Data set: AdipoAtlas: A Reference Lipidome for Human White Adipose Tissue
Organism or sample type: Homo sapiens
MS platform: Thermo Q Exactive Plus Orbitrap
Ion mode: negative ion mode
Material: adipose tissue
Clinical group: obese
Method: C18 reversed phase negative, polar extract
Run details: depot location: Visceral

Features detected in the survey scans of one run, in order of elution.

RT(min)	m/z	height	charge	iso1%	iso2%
0.50	196.885	1.9e5	-	-	-
0.50	245.983	1.5e5	-	-	-
0.50	200.800	1.4e5	-	-	-
0.50	150.934	1.0e5	-	-	-
0.50	157.931	1.0e5	-	-	-
0.50	161.925	8.7e4	-	-	-
0.50	158.008	6.7e4	-	-	-
0.51	207.918	1.1e6	-	-	-
0.51	340.854	1.0e6	-	-	-
0.51	481.791	9.0e5	-	-	-
0.51	321.872	8.8e5	-	-	-
0.51	406.793	7.5e5	-	-	-
0.51	187.942	7.4e5	-	-	-
0.51	264.874	7.3e5	-	-	-
0.51	103.949	6.8e5	1	13	-
0.51	103.920	6.7e5	-	-	-
0.51	136.910	6.4e5	-	-	-
0.51	101.952	5.9e5	-	-	-
0.51	350.910	5.6e5	-	-	-
0.51	163.929	5.3e5	-	-	-
0.51	100.905	5.2e5	-	-	-
0.51	309.864	4.8e5	-	-	-
0.51	305.860	4.8e5	-	-	-
0.51	148.918	4.5e5	-	-	-
0.51	240.911	4.4e5	-	-	-
0.51	218.868	4.3e5	-	-	-
0.51	182.896	3.9e5	-	-	-
0.51	486.784	3.7e5	-	-	-
0.51	774.649	3.6e5	-	-	-
0.51	421.796	3.4e5	-	-	-
0.51	453.786	3.2e5	-	-	-
0.51	394.793	2.9e5	-	-	-
0.51	324.834	2.8e5	-	-	-
0.51	626.723	2.8e5	-	-	-
0.51	332.868	2.8e5	-	-	-
0.51	698.653	2.7e5	1	35	-
0.51	163.941	2.6e5	-	-	-
0.51	472.760	2.5e5	-	-	-
0.51	145.931	2.4e5	-	-	-
0.51	333.866	2.4e5	-	-	-
0.51	352.852	2.4e5	-	-	-
0.51	586.708	2.3e5	-	-	-
0.51	339.857	2.3e5	-	-	-
0.51	846.579	2.2e5	1	20	62
0.51	340.835	2.2e5	-	-	-
0.51	348.859	2.2e5	-	-	-
0.51	316.869	2.2e5	1	22	-
0.51	312.859	2.2e5	-	-	-
0.51	407.791	2.1e5	-	-	-
0.51	627.722	2.1e5	-	-	-
0.51	290.873	2.1e5	-	-	-
0.51	294.869	2.1e5	-	-	-
0.51	142.896	2.0e5	-	-	-
0.51	444.785	1.9e5	-	-	-
0.51	303.861	1.9e5	-	-	-
0.51	250.858	1.9e5	-	-	-
0.51	138.907	1.7e5	-	-	-
0.51	104.929	1.7e5	-	-	-
0.51	351.853	1.6e5	-	-	-
0.51	438.835	1.6e5	-	-	-
0.51	263.866	1.5e5	-	-	-
0.51	658.638	1.5e5	-	-	-
0.51	349.867	1.5e5	-	-	-
0.51	499.778	1.4e5	-	-	-
0.51	386.841	1.4e5	-	-	-
0.51	104.928	1.4e5	-	-	-
0.51	550.728	1.4e5	-	-	-
0.51	479.796	1.3e5	-	-	-
0.51	632.714	1.3e5	-	-	-
0.51	291.872	1.2e5	-	-	-
0.51	149.937	1.2e5	-	-	-
0.51	278.853	1.2e5	-	-	-
0.51	342.852	1.1e5	-	-	-
0.51	479.710	1.1e5	-	-	-
0.51	778.646	1.1e5	-	-	-
0.51	279.861	1.0e5	-	-	-
0.51	446.784	1.0e5	-	-	-
0.51	412.784	9.8e4	-	-	-
0.51	229.937	9.4e4	-	-	-
0.51	124.004	9.0e4	-	-	-
0.51	551.726	8.1e4	-	-	-
0.51	162.933	8.0e4	-	-	-
0.51	478.798	7.4e4	-	-	-
0.51	111.009	7.4e4	-	-	-
0.51	571.708	7.3e4	-	-	-
0.51	298.855	6.7e4	-	-	-
0.51	205.923	6.3e4	-	-	-
0.51	704.645	6.3e4	-	-	-
0.51	488.783	6.3e4	-	-	-
0.51	124.955	6.2e4	-	-	-
0.51	150.916	6.0e4	-	-	-
0.51	147.921	5.8e4	-	-	-
0.51	208.932	5.6e4	-	-	-
0.51	470.764	5.6e4	-	-	-
0.51	432.761	5.6e4	-	-	-
0.51	364.798	5.3e4	-	-	-
0.51	105.936	5.3e4	-	-	-
0.51	278.873	5.1e4	-	-	-
0.51	451.791	5.1e4	-	-	-
0.51	118.943	5.1e4	-	-	-
0.51	157.123	4.4e4	-	-	-
0.51	134.914	4.1e4	-	-	-
0.52	187.929	1.1e6	-	-	-
0.52	143.939	1.0e6	-	-	-
0.52	552.723	9.7e5	1	36	-
0.52	700.648	8.2e5	1	22	25
0.52	325.854	6.8e5	-	-	-
0.52	280.869	6.7e5	-	-	-
0.52	333.859	4.8e5	-	-	-
0.52	434.757	4.3e5	-	-	-
0.52	100.904	4.1e5	-	-	-
0.52	672.654	3.8e5	1	22	22
0.52	260.863	3.0e5	-	-	-
0.52	436.754	2.8e5	-	-	-
0.52	498.783	2.4e5	-	-	-
0.52	422.788	1.9e5	-	-	-
0.52	162.844	1.9e5	-	-	-
0.52	558.713	1.8e5	-	-	-
0.52	232.932	1.7e5	-	-	-
0.52	670.659	1.4e5	1	57	-
0.52	772.578	1.4e5	-	-	-
0.52	362.875	1.3e5	1	27	-
0.52	918.509	1.2e5	-	-	-
0.52	179.936	1.2e5	-	-	-
0.52	118.041	1.1e5	-	-	-
0.52	164.842	1.1e5	-	-	-
0.52	360.756	1.1e5	-	-	-
0.52	162.878	1.1e5	-	-	-
0.52	344.852	1.1e5	-	-	-
0.52	804.568	1.1e5	-	-	-
0.52	109.029	9.8e4	-	-	-
0.52	254.866	9.7e4	-	-	-
0.52	305.864	9.5e4	-	-	-
0.52	316.858	8.6e4	-	-	-
0.52	311.862	8.4e4	-	-	-
0.52	916.512	8.3e4	-	-	-
0.52	1064.439	8.0e4	-	-	-
0.52	323.858	7.8e4	-	-	-
0.52	153.997	7.8e4	-	-	-
0.52	185.933	7.5e4	-	-	-
0.52	288.827	7.5e4	-	-	-
0.52	279.848	7.5e4	-	-	-
0.52	920.510	6.9e4	-	-	-
0.52	425.778	6.5e4	-	-	-
0.52	254.826	6.2e4	-	-	-
0.52	496.788	5.6e4	-	-	-
0.52	318.854	4.3e4	-	-	-
0.53	121.029	2.9e5	-	-	-
0.53	129.056	1.9e5	-	-	-
0.53	626.648	8.2e4	-	-	-
0.53	112.004	7.7e4	-	-	-
0.53	438.752	6.7e4	-	-	-
0.53	122.025	5.7e4	-	-	-
0.53	774.579	5.0e4	-	-	-
0.53	228.070	4.5e5	-	-	-
0.53	196.805	3.0e5	-	-	-
0.53	300.832	1.9e5	-	-	-
0.53	123.009	1.9e5	-	-	-
0.53	768.636	1.6e5	-	-	-
0.53	252.829	1.6e5	-	-	-
0.53	325.833	1.4e5	-	-	-
0.53	152.978	1.2e5	-	-	-
0.53	327.830	1.2e5	1	34	38
0.53	612.746	1.1e5	-	-	-
0.53	186.003	8.3e4	-	-	-
0.53	324.846	8.1e4	-	-	-
0.53	176.962	5.6e4	-	-	-
0.53	162.983	4.8e4	-	-	-
0.53	171.102	4.5e4	-	-	-
0.53	181.900	4.4e4	-	-	-
0.53	986.495	4.3e4	-	-	-
0.53	336.821	4.2e4	-	-	-
0.53	198.023	4.1e4	-	-	-
0.53	766.640	4.1e4	-	-	-
0.54	298.835	5.0e5	-	-	-
0.54	622.706	3.8e5	1	22	32
0.54	226.054	2.1e5	-	-	-
0.54	134.988	1.6e5	-	-	-
0.54	398.759	1.4e5	-	-	-
0.54	492.771	1.3e5	-	-	-
0.54	620.711	9.4e4	-	-	-
0.54	221.025	8.2e4	-	-	-
0.54	296.839	7.3e4	-	-	-
0.54	684.676	7.2e4	-	-	-
0.54	240.795	6.2e4	-	-	-
0.54	546.687	4.7e4	-	-	-
0.54	400.756	4.7e4	-	-	-
0.54	242.793	4.3e4	-	-	-
0.54	654.696	4.2e4	-	-	-
0.55	538.746	1.3e5	-	-	-
0.55	474.780	1.3e5	1	40	-
0.55	544.690	1.3e5	-	-	-
0.55	376.851	1.0e5	-	-	-
0.55	414.754	6.3e4	-	-	-
0.55	315.825	5.2e4	-	-	-
0.55	836.623	4.8e4	-	-	-
0.55	752.663	4.7e4	-	-	-
0.56	474.757	6.6e4	-	-	-
0.56	155.071	4.3e4	-	-	-
0.57	101.024	1.0e5	-	-	-
